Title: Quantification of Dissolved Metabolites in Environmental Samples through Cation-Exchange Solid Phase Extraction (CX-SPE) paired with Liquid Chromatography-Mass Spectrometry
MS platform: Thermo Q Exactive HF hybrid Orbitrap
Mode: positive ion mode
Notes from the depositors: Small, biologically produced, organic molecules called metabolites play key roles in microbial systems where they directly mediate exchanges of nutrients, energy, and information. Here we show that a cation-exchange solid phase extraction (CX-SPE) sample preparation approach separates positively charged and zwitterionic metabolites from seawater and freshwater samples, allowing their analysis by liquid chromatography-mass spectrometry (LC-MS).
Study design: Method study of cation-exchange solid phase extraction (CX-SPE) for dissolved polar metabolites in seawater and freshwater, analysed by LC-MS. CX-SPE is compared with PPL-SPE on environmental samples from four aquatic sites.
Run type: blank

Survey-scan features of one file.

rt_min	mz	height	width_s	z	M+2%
10.20	216.124	6.8e4	5	-	-
10.20	151.087	6.6e4	5	-	-
10.20	157.134	6.4e4	8	-	-
10.20	76.076	5.9e4	5	-	-
10.20	173.129	5.5e4	6	-	-
10.20	243.135	5.5e4	8	-	-
10.20	133.061	5.4e4	5	-	-
10.20	246.134	4.9e4	5	-	-
10.20	82.066	4.5e4	5	-	-
10.20	153.066	4.4e4	8	-	-
10.20	84.045	4.2e4	6	-	-
10.20	86.097	4.0e4	4	-	-
10.20	284.161	3.8e4	6	-	-
10.20	146.118	3.7e4	97	-	-
10.23	113.046	2.2e4	10	-	-
10.23	180.109	1.8e4	28	-	-
10.24	385.099	4.2e4	14	-	-
10.24	466.991	2.3e4	50	-	-
10.26	422.184	2.6e4	37	-	-
10.26	678.996	1.5e4	13	-	-
10.28	129.041	3.2e4	12	-	-
10.28	145.985	2.5e4	394	-	-
10.29	133.064	2.9e4	43	-	-
10.29	97.065	2.0e4	42	-	-
10.29	261.121	1.5e4	8	-	-
10.31	174.011	9.0e4	12	-	-
10.31	152.029	6.3e4	12	-	-
10.31	88.022	1.9e4	20	-	-
10.31	180.102	1.8e4	9	-	-
10.31	249.123	1.8e4	29	-	-
10.32	596.187	1.5e4	6	-	-
10.34	229.199	1.8e4	8	-	-
10.36	353.042	2.0e4	9	-	-
10.36	397.398	1.6e4	13	-	-
10.36	114.055	1.5e4	10	-	-
10.37	237.076	2.0e4	17	-	-
10.37	138.055	2.0e4	23	-	-
10.37	141.955	1.9e4	7	-	-
10.37	576.193	1.7e4	9	-	-
10.37	86.097	1.5e4	8	-	-
10.39	64.016	1.3e5	460	-	-
10.39	205.061	1.7e4	7	-	-
10.39	209.154	1.7e4	188	-	-
10.39	298.176	1.5e4	14	-	-
10.42	106.053	4.0e4	6	-	-
10.42	532.721	2.0e4	10	-	-
10.42	360.150	1.6e4	16	-	-
10.42	525.105	1.4e4	6	-	-
10.43	223.038	2.2e4	9	-	-
10.43	204.124	2.1e4	19	-	-
10.43	315.301	1.5e4	9	-	-
10.45	506.040	1.7e4	13	-	-
10.47	139.098	2.9e4	23	-	-
10.47	131.163	1.6e4	72	-	-
10.48	120.081	2.5e4	29	-	-
10.48	84.081	2.2e4	14	-	-
10.48	144.081	2.0e4	8	-	-
10.48	86.072	1.6e4	9	-	-
10.50	112.062	6.5e4	10	-	-
10.50	97.051	2.0e4	10	-	-
10.50	135.067	1.7e4	30	-	-
10.50	137.107	1.7e4	13	-	-
10.50	164.921	1.5e4	10	-	-
10.50	243.149	1.5e4	9	-	-
10.51	211.294	2.7e4	18	-	-
10.51	106.066	1.7e4	11	-	-
10.51	261.121	1.6e4	10	-	-
10.51	128.071	1.5e4	17	-	-
10.51	162.113	1.5e4	8	-	-
10.53	189.087	2.0e4	16	-	-
10.53	170.118	1.8e4	21	-	-
10.53	421.173	1.6e4	25	-	-
10.53	129.139	1.5e4	10	-	-
10.55	131.126	2.2e4	53	-	-
10.55	316.015	2.0e4	37	-	-
10.56	106.053	4.1e4	11	-	-
10.58	136.022	6.7e4	64	-	-
10.58	108.045	2.0e4	19	-	-
10.58	561.082	1.9e4	27	-	-
10.58	70.041	1.6e4	13	-	-
10.58	615.261	1.6e4	29	-	-
10.58	61.042	1.5e4	12	-	-
10.58	181.097	1.5e4	31	-	-
10.58	336.180	1.5e4	28	-	-
10.59	123.067	2.1e4	12	-	-
10.59	182.129	2.1e4	21	-	-
10.59	103.051	2.0e4	19	-	-
10.59	164.093	1.9e4	12	-	-
10.59	142.061	1.8e4	10	-	-
10.59	127.062	1.8e4	8	-	-
10.59	137.071	1.8e4	39	-	-
10.59	381.109	1.7e4	30	-	-
10.59	178.108	1.6e4	15	-	-
10.59	398.000	1.6e4	14	-	-
10.59	180.102	1.6e4	12	-	-
10.61	246.134	1.7e4	88	-	-
10.62	157.074	3.4e4	29	-	-
10.62	368.601	1.9e4	20	-	-
10.62	159.030	1.7e4	37	-	-
10.62	353.207	1.7e4	55	-	-
